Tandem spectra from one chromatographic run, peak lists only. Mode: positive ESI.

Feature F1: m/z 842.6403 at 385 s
ProductMz int
184.0725 11
784.5869 100
842.6410 21

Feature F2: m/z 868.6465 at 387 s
ProductMz int
184.0736 11
185.0779 2
767.5831 1
784.6009 1
785.5939 19
809.5546 2
809.5930 6
810.5942 100
868.6407 56

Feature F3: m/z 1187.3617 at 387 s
ProductMz int
184.0718 6
623.4955 5
731.6108 3
747.4875 6
766.5690 3
772.5537 2
772.5862 2
784.5891 64
784.6573 4
785.5709 6
785.5999 5
786.6110 2
797.5722 2
806.5710 100
807.5377 2
807.5621 2
807.5867 5
808.5876 3
809.5833 4
831.5734 2
832.5709 2
1187.3541 86

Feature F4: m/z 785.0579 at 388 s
ProductMz int
86.0974 3
124.9997 6
166.0622 1
184.0728 100
185.0758 11
496.3419 2
782.0807 3
783.0786 3

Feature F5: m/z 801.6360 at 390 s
ProductMz int
125.0017 1
184.0722 22
185.0763 2
186.0770 1
219.1742 10
463.3220 1
611.5006 1
742.5694 2
743.5785 47
772.5698 1
772.6018 2
773.5856 1
784.5411 4
784.5976 7
785.5817 1
789.5851 1
794.5818 2
795.5717 2
796.5602 1
796.5833 5
797.5842 2
801.6361 100

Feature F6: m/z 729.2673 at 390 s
ProductMz int
184.0733 100

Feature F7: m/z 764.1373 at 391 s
ProductMz int
146.9825 1
184.0704 1
253.2535 1
327.2887 1
340.2854 2
559.5089 2
579.5336 100
581.4910 1
623.5093 1
705.4852 22
754.5839 1
756.5515 1

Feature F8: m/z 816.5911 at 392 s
ProductMz int
184.0727 15
550.3242 1
631.5656 1
633.5246 1
757.5175 1
758.5687 25
816.5938 100

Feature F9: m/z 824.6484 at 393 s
ProductMz int
184.0732 21
185.0739 2
766.5768 100

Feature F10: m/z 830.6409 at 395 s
ProductMz int
184.0727 12
647.5009 5
771.4928 6
772.5865 100
830.6415 23

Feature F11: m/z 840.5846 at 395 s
ProductMz int
184.0724 5
185.0746 1
635.5497 1
655.5616 8
657.5217 3
758.5505 1
768.5979 1
780.4681 1
780.5918 1
781.5142 17
782.5696 27
783.5645 1
783.5883 1
784.5760 3
840.5917 100

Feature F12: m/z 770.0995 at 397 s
ProductMz int
86.0968 1
124.9995 3
184.0733 100
185.0763 20
186.0769 4
760.5862 6
761.5888 8
762.5917 4

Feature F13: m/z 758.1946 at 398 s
ProductMz int
124.9992 3
184.0733 100
185.0760 13
740.6180 4
756.1906 2

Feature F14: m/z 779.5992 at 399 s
ProductMz int
184.0756 8
478.3299 44
491.3186 5
504.3459 48
505.3533 8
577.5271 21
596.5397 75
638.4272 5
651.4365 23
719.5779 6
720.5280 100
739.4590 10
760.5874 11

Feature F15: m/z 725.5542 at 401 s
ProductMz int
203.1786 5
204.1823 3
266.2827 5
267.2877 4
269.2262 3
270.2305 3
279.2696 4
280.2721 3
361.2743 83
362.2774 100
364.2606 60
365.2647 50
439.3022 3
484.2834 7
485.2848 11
583.5059 4
584.5116 64
707.5206 9
723.2126 3

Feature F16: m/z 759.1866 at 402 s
ProductMz int
124.9995 2
184.0730 100
185.0757 19
186.0772 4
757.1721 2

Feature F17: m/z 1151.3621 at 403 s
ProductMz int
184.0719 5
599.5155 2
723.4888 6
723.5119 2
724.5103 1
757.6363 3
760.5807 89
761.5935 18
770.5502 1
780.5903 2
781.5658 3
782.5641 100
783.5686 15
784.5928 2
1151.3594 58

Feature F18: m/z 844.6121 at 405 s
ProductMz int
184.0731 13
786.6031 100

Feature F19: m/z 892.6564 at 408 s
ProductMz int
184.0737 7
184.0875 2
506.3615 3
526.3284 2
608.3388 2
751.5694 2
809.6342 2
810.5811 2
832.5550 2
832.5679 1
832.6000 5
834.6033 100

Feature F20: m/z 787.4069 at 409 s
ProductMz int
86.0975 4
124.9998 9
184.0729 100
184.9663 3
185.0754 39
524.3705 3
525.3745 5
604.5411 3
785.0974 19

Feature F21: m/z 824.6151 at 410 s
ProductMz int
184.0721 11
198.0869 1
765.4831 7
810.6033 2
824.6131 100

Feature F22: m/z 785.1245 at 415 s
ProductMz int
124.9992 2
184.0729 100
185.0758 9

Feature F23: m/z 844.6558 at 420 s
ProductMz int
184.0723 14
786.6014 100

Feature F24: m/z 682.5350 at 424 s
ProductMz int
133.0976 2
141.0673 1
147.1111 1
149.1389 2
157.1033 1
175.1514 3
213.1655 2
223.1490 1
227.1769 2
264.2704 2
293.2155 2
293.2328 2
311.2339 8
335.2599 2
337.2743 70
361.2782 1
369.3442 2
385.2772 14
647.4909 3
647.5112 3
665.5164 18
682.5349 100

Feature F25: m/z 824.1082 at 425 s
ProductMz int
124.9998 2
184.0729 100
185.0755 6
186.0749 2
538.3936 2
651.5571 1
765.4874 2
765.6288 1
775.5122 2
775.5375 2
776.5416 1
812.6151 13
813.6190 16
821.9934 2

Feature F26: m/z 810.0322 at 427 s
ProductMz int
86.0966 1
124.9995 3
166.0596 1
184.0725 100
185.0735 1
524.3702 2
626.5156 2
626.5542 3
626.5934 1
750.4964 3
750.5684 7
784.5735 2
785.5923 1
785.6335 1
791.6392 2
808.0052 2
808.0903 1

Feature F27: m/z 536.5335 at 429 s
ProductMz int
252.2693 2
253.2714 2
254.2722 1
264.2698 16
265.2729 25
266.2749 12
282.2794 2
283.2822 4
284.2826 2
506.4932 1
506.5222 2
518.4911 1
518.5250 6
536.5305 100

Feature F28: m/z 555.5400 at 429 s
ProductMz int
253.2733 3
254.2748 3
264.2642 10
265.2739 33
266.2747 26
267.2760 6
267.2870 3
282.2772 2
283.2809 4
284.2892 6
285.2914 4
505.5246 1
507.5290 7
517.5242 3
519.5240 15
535.5236 11
536.5025 1
537.5370 100
555.5362 15

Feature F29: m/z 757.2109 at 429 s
ProductMz int
184.0711 100
616.5475 14
698.5533 29
739.6360 22

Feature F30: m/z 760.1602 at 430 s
ProductMz int
86.0966 1
124.9991 4
184.0729 100
185.0753 14
741.6335 2
742.6266 5
758.2122 3

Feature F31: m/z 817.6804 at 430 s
ProductMz int
184.0731 25
185.0745 1
465.3380 2
758.5092 4
758.5742 1
759.5594 2
759.6353 56
761.5903 9
799.6608 1
799.6925 1
817.6821 100

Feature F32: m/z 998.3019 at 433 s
ProductMz int
266.9973 2
281.0510 5
341.0151 8
355.0690 18
371.1008 14
415.0368 1
429.0750 3
429.0976 8
445.1194 15
468.3165 1
503.1033 9
579.4972 2
579.5403 14
720.5485 17
785.6712 2
807.6501 1
810.6151 4
921.6036 2
947.1876 2
963.2427 11
981.5974 2
998.2944 100

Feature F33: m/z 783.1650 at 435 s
ProductMz int
184.0727 100
185.0750 14
497.3663 4
599.5486 4
642.5529 25
724.5482 7
724.5702 4

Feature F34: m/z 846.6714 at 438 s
ProductMz int
184.0736 14
788.6190 100

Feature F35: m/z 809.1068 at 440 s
ProductMz int
146.9805 5
184.0725 47
185.0757 4
586.5911 3
603.5406 4
624.5676 13
625.5739 62
626.5219 5
626.5793 39
721.5886 4
748.5619 7
748.5883 3
749.5643 73
750.5013 7
750.5734 100
751.5081 3
774.5617 3
784.6012 10
784.6603 3
785.6292 4
807.0301 4
809.1048 15

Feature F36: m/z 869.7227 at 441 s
ProductMz int
184.0725 15
810.5917 2
811.6659 100
869.7153 18

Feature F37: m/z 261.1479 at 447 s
ProductMz int
59.0626 4
98.9755 100
99.9796 71
140.0012 46
140.9824 14
141.0083 7
158.9991 7
159.0365 97

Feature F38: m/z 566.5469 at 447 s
ProductMz int
223.0944 4
224.2443 2
236.2355 31
241.1109 2
254.2449 3
264.2700 20
282.2966 1
312.3156 1
465.4029 2
493.3746 3
493.3955 7
518.5381 4
530.5342 10
548.5387 100
548.6006 1
549.3397 2
549.5399 1
549.5681 2
566.5522 29

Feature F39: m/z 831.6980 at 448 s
ProductMz int
184.0724 23
773.6522 35
813.6892 1
831.6920 100

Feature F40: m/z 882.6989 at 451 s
ProductMz int
184.0711 9
763.5797 4
797.6557 1
821.6382 2
822.6469 18
822.7086 3
823.5630 3
823.5925 1
823.6428 2
824.6552 100
882.6962 28

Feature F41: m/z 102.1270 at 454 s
ProductMz int
57.0724 1
58.0669 2
60.0474 100
60.0838 18
61.0688 1
74.0984 2
84.0817 3
102.1277 57

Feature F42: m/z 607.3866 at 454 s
ProductMz int
159.0807 1
272.2036 1
280.1105 1
297.1282 1
327.0741 5
337.1920 1
383.1423 9
439.2055 19
495.2652 55
551.3260 46
607.3892 100

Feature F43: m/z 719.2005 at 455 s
ProductMz int
184.0755 68
185.0756 17
320.2055 46
685.4210 100

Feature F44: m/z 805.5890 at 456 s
ProductMz int
143.1186 34
143.1534 100
184.0745 37
185.0742 11
186.0814 6
421.3321 6
600.5399 15
622.4774 33
622.5249 10
622.6022 36
622.6398 14
664.5799 7
745.4295 6
745.4542 6
745.4893 9
746.4861 30
746.6051 86
747.6056 11
747.6450 9
787.6815 6
788.5026 8
797.6566 8

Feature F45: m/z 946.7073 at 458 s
ProductMz int
264.2686 11
282.2722 1
574.5955 2
586.5750 4
586.6001 9
588.6342 1
604.6022 68
622.6154 10
766.6632 3
784.6642 3
815.6867 1
815.7131 2
886.6573 8
887.6011 1
928.7139 68
946.7195 100

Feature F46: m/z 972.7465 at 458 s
ProductMz int
264.2695 10
282.2782 1
600.6229 1
612.5997 6
612.6286 1
630.6193 57
648.6263 12
792.6544 2
792.6802 2
810.6642 2
912.6809 1
954.7242 73
972.7327 100

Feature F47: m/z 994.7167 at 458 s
ProductMz int
184.0712 1
244.9435 1
304.0236 3
332.3192 1
809.6386 2
813.7051 1
831.5566 7
836.6711 3
912.6462 2
934.5744 1
934.6403 33
934.6929 3
994.7231 100

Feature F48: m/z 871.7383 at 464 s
ProductMz int
184.0730 14
811.6548 1
812.5672 1
813.6863 100
871.7381 18

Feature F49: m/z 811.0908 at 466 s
ProductMz int
184.0724 22
626.5825 10
627.5845 67
628.5922 14
750.5830 8
751.5809 100
752.5867 32
787.6646 2

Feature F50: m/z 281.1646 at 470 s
ProductMz int
65.0408 2
94.0366 2
121.0312 3
122.0324 3
123.0329 3
149.0224 56
150.0264 78
151.0279 100
205.0819 3
206.0891 9
207.0910 16
281.1632 21

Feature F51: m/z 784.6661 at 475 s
ProductMz int
184.0735 16
185.0756 1
219.1762 2
236.2365 6
250.2560 1
252.2647 1
264.2692 15
282.2858 2
309.2760 2
340.3581 1
444.3310 1
574.5912 2
586.5955 11
588.5988 3
601.5284 1
604.6064 41
622.6100 5
622.6426 1
725.5043 2
766.6586 100
782.0753 2
784.6638 57

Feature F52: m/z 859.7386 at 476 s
ProductMz int
184.0728 16
801.6862 100
859.7366 21

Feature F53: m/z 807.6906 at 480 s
ProductMz int
184.0733 4
185.0798 1
387.2869 1
388.2988 1
594.6212 2
618.6035 1
623.4984 1
624.5093 1
624.5682 3
624.6339 6
643.5275 1
643.5419 1
666.5892 2
730.4918 1
748.4902 2
748.5499 2
748.6119 15
759.0823 1
764.5323 1
801.6930 1
801.7144 1
807.6854 100

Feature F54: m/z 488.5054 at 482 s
ProductMz int
88.1154 2
89.0571 5
89.0635 23
107.0698 84
275.2551 30
289.2721 75
303.2898 9
453.3652 6
471.4511 9
471.4719 100

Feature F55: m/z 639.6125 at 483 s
ProductMz int
265.2525 1
266.2590 1
337.2758 1
338.2784 1
339.2891 47
340.2923 52
341.3043 2
342.3074 2
603.5367 2
604.5378 100
622.5491 11

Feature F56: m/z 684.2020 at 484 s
ProductMz int
59.0625 1
147.0683 1
207.0291 1
221.0882 5
267.0014 1
281.0498 4
295.1056 2
341.0157 16
355.0685 10
400.9743 1
425.3185 1
429.0860 24
445.1168 1
489.0572 2
585.5215 1
643.2977 2
649.5583 1
666.4860 2
666.6547 1
667.4542 1
667.5030 1
684.2026 100

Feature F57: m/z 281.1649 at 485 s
ProductMz int
57.0734 1
65.0393 1
93.0342 2
121.0281 3
122.0320 5
123.0330 3
149.0224 63
150.0257 94
151.0283 100
205.0854 2
205.0955 1
206.0883 4
207.0908 17
281.1655 23

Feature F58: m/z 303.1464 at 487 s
ProductMz int
165.0926 2
229.1038 4
268.2032 8
285.1719 4
303.1476 100

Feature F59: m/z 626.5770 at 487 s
ProductMz int
59.0612 1
71.0841 2
88.1110 1
219.1747 5
247.2392 2
265.2492 2
271.2642 2
277.2181 2
309.2499 8
313.2591 3
313.2751 3
327.2502 6
327.2873 62
339.2898 57
340.3666 3
353.3034 11
591.5379 100
591.5844 2
609.5040 3
609.5237 9
609.5511 2
626.5820 79

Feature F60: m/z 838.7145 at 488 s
ProductMz int
654.6208 9
655.6213 50
778.6096 10
779.6145 100
836.0184 3

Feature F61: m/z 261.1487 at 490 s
ProductMz int
54.9894 14
98.9752 100
99.9814 61
140.0017 38
142.0348 15
159.0379 24

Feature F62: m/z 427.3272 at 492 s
ProductMz int
105.0330 1
118.9231 1
149.0117 1
149.0212 2
162.9436 20
180.9559 2
184.0668 1
185.1155 12
222.0223 6
264.2751 12
383.1650 3
418.3198 31
418.8255 8
427.3297 100

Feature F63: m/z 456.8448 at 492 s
ProductMz int
136.9333 3
162.9518 8
264.2643 2
418.3101 12
418.3392 9
418.8313 3
426.8168 1
427.3259 100
427.8365 19
436.3197 1
456.8389 6

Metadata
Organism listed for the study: Homo sapiens
This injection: clinical group: Pre-diabetic; method: reversed-phase LC-MS QTOF positive mode; neuropathy: no neuropathy
Study: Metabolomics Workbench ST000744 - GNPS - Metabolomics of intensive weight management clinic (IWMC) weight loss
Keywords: Metabolomics Workbench, ST000744, MS analysis
